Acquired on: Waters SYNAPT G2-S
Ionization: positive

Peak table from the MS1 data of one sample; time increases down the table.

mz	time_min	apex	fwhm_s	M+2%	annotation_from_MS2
295.152	5.63	1.6e3	17	-
453.170	5.63	1.6e3	17	-
298.137	5.77	4.3e3	20	-
113.940	5.83	2.7e3	29	-
287.086	5.89	2.9e3	37	-
425.051	5.89	1.4e3	16	-
401.058	6.03	3.1e3	22	-
271.097	6.11	4.0e3	33	-
237.054	6.17	7.4e3	12	-
448.998	6.17	4.4e3	12	-
219.051	6.17	4.3e3	12	-
305.063	6.17	3.8e3	21	-
180.031	6.17	2.9e3	16	-
159.053	6.17	1.8e3	16	-
145.044	6.17	1.7e3	16	-
221.066	6.17	1.7e3	16	-
173.063	6.17	1.6e3	16	-
453.029	6.17	1.5e3	41	-
310.078	6.26	8.8e5	16	-
457.020	6.26	2.3e4	16	-
410.998	6.26	1.9e4	16	-
251.028	6.26	1.8e4	16	-
398.094	6.26	1.6e4	16	-
356.100	6.26	1.1e4	16	-
297.049	6.26	6.4e3	16	-
429.001	6.26	5.8e3	16	-
121.053	6.26	5.5e3	16	-
235.038	6.26	5.1e3	16	-
437.003	6.26	3.1e3	16	-
408.983	6.26	2.9e3	16	-
273.000	6.26	2.7e3	16	-
133.048	6.26	2.7e3	16	-
489.051	6.26	2.6e3	26	-
205.077	6.26	2.2e3	16	-
109.058	6.26	1.8e3	16	-
118.040	6.26	1.8e3	36	-
167.040	6.26	1.8e3	16	-
139.932	6.26	1.8e3	16	-
135.063	6.26	1.5e3	16	-
118.018	6.26	1.5e3	16	-
288.044	6.32	4.0e4	24	-
358.115	6.32	3.6e4	12	-
307.040	6.32	2.5e4	21	-
149.037	6.32	8.3e3	16	-
277.032	6.32	3.8e3	16	-
198.942	6.32	3.5e3	12	-
279.046	6.32	3.5e3	12	-
354.085	6.32	3.1e3	16	-
263.058	6.32	2.6e3	12	-
334.068	6.32	1.8e3	16	-
395.081	6.32	1.8e3	16	-
114.021	6.32	1.7e3	16	-
129.017	6.32	1.5e3	24	-
424.029	6.38	3.6e3	29	-
437.049	6.46	1.9e3	45	-
109.062	6.52	3.4e3	12	-
355.262	6.80	6.2e3	12	-
412.283	6.80	5.9e3	16	-
135.117	6.80	3.3e3	12	-
119.086	6.80	2.9e3	16	-
435.197	6.80	2.5e3	20	-
133.101	6.80	2.5e3	20	-
105.070	6.80	2.1e3	16	-
109.101	6.80	2.0e3	12	-
245.154	6.80	1.9e3	16	-
118.065	6.80	1.6e3	16	-
107.085	6.80	1.6e3	24	-
595.347	6.80	1.5e3	12	-
161.132	6.86	1.3e4	12	-
591.312	6.86	8.1e3	12	-
354.133	6.86	7.6e3	32	-
485.234	6.86	7.6e3	16	-
237.148	6.86	7.3e3	20	-
391.207	6.86	2.9e3	16	-
349.199	6.86	2.2e3	16	-
519.219	6.86	1.7e3	16	-
356.243	6.86	1.6e3	16	-
375.175	6.86	1.6e3	16	-
144.991	6.86	1.6e3	16	-
328.247	6.94	6.9e4	17	-
233.190	6.94	1.2e4	20	-
251.127	6.94	8.8e3	17	-
261.110	6.94	3.2e3	20	-
253.195	6.94	2.6e3	20	-
149.132	6.94	2.4e3	20	-
271.205	6.94	1.7e3	20	-
455.224	6.94	1.6e3	20	-
340.247	7.00	5.9e4	13	-
255.210	7.00	5.7e4	17	-	C19H27+
441.207	7.00	1.1e4	17	-
479.223	7.00	6.2e3	24	-
413.178	7.00	4.4e3	13	-
215.179	7.00	4.4e3	29	-
437.213	7.00	4.0e3	20	-
199.147	7.00	3.7e3	20	-
145.101	7.00	2.6e3	29	-
173.132	7.00	2.4e3	17	-
265.178	7.00	2.3e3	17	-
382.258	7.00	2.2e3	29	-
159.117	7.00	2.2e3	29	-
281.174	7.00	1.9e3	20	-
189.163	7.00	1.6e3	24	-
413.265	7.00	1.4e3	29	-
353.247	7.08	1.9e4	20	-
371.257	7.08	8.1e3	32	-
283.172	7.08	6.5e3	17	-
300.199	7.08	4.7e3	12	-
163.148	7.08	2.9e3	17	-
511.248	7.08	2.2e3	12	-
414.299	7.14	1.5e5	17	-
472.301	7.14	6.2e4	29	-
339.267	7.14	6.2e3	29	-
321.257	7.14	2.2e3	37	-
118.086	7.14	1.5e3	124	-
114.066	7.14	1.5e3	188	-
448.304	7.22	9.0e5	12	-	C26H42NO5+
470.286	7.22	3.7e5	24	-	C26H41NNaO5+
355.262	7.22	5.8e4	15	-
430.293	7.22	5.7e4	20	-
373.273	7.22	2.1e4	15	-
342.263	7.22	1.6e4	15	-
412.283	7.22	9.4e3	15	-
513.264	7.22	3.1e3	20	-
128.062	7.22	2.4e3	24	-
115.054	7.22	1.6e3	20	-
213.163	7.22	1.5e3	36	-
512.266	7.22	1.4e3	25	-
357.278	7.28	9.9e3	20	-
443.224	7.28	4.3e3	17	-
533.309	7.28	1.8e3	37	-
485.266	7.34	7.1e3	23	-
368.278	7.42	9.8e3	20	-
416.314	7.47	2.3e4	23	-
115.964	7.47	1.8e3	117	-
449.249	7.55	2.9e3	16	-
405.224	7.55	1.7e3	21	-
139.988	7.61	3.4e3	140	-
493.275	7.61	2.3e3	16	-
316.320	7.80	6.6e3	15	-
100.957	8.02	1.7e3	136	22
337.104	8.07	1.6e3	15	-
359.239	8.15	2.1e4	12	-
375.213	8.15	1.8e3	20	-
332.331	8.15	1.7e3	20	-
141.983	8.40	1.5e3	140	-
365.135	8.61	8.1e3	15	-
313.234	8.67	2.7e3	28	-
351.098	8.73	2.3e3	15	-
335.125	8.73	1.8e3	23	-
551.318	8.73	1.7e3	28	-
419.275	9.08	3.4e3	15	-
144.102	9.08	1.9e3	115	-
341.265	9.33	7.9e3	16	-
385.292	9.33	7.7e3	23	-
429.317	9.33	7.3e3	21	-
297.240	9.33	5.7e3	16	-
473.342	9.33	3.1e3	28	-
311.255	9.54	6.8e3	15	-
355.281	9.54	3.5e3	20	-
170.096	9.60	1.9e3	198	-	C12H12N+
550.627	9.92	4.2e3	11	-
369.297	9.92	1.8e3	16	-
393.297	10.67	2.0e3	14	-
311.080	12.15	1.4e4	277	-
610.182	12.33	2.6e3	13	20
229.141	12.76	1.7e4	302	-
312.083	12.76	2.3e3	91	-
242.925	13.24	2.7e3	15	-
362.926	13.24	1.8e3	15	-
378.899	13.24	1.6e3	15	-
226.952	13.29	3.7e3	15	-
230.144	13.29	2.8e3	297	-
158.964	13.29	1.8e3	15	-
124.087	13.35	7.0e3	15	-
247.166	13.35	3.5e3	24	-
103.956	13.35	1.8e3	28	-
125.083	13.35	1.6e3	20	-
139.988	13.43	1.7e4	13	36
100.957	13.43	8.9e3	13	-
115.964	13.43	6.8e3	13	-
124.965	13.43	5.0e3	13	-
137.964	13.43	2.5e3	16	-
117.960	13.43	2.3e3	16	-
100.510	13.43	2.1e3	13	-
126.960	13.43	1.9e3	13	-
182.962	13.43	1.5e3	16	-
165.991	13.43	1.4e3	13	-
125.986	13.49	6.5e3	21	-
131.930	13.49	1.8e3	12	-
141.959	13.70	3.9e3	44	-
113.964	13.76	1.9e4	44	-
142.966	13.76	3.7e3	39	-
137.987	13.81	1.4e4	48	-
172.977	13.81	2.5e3	48	-
158.961	13.81	2.0e3	48	-
130.966	13.89	2.4e3	52	-
117.935	13.95	2.0e3	56	-
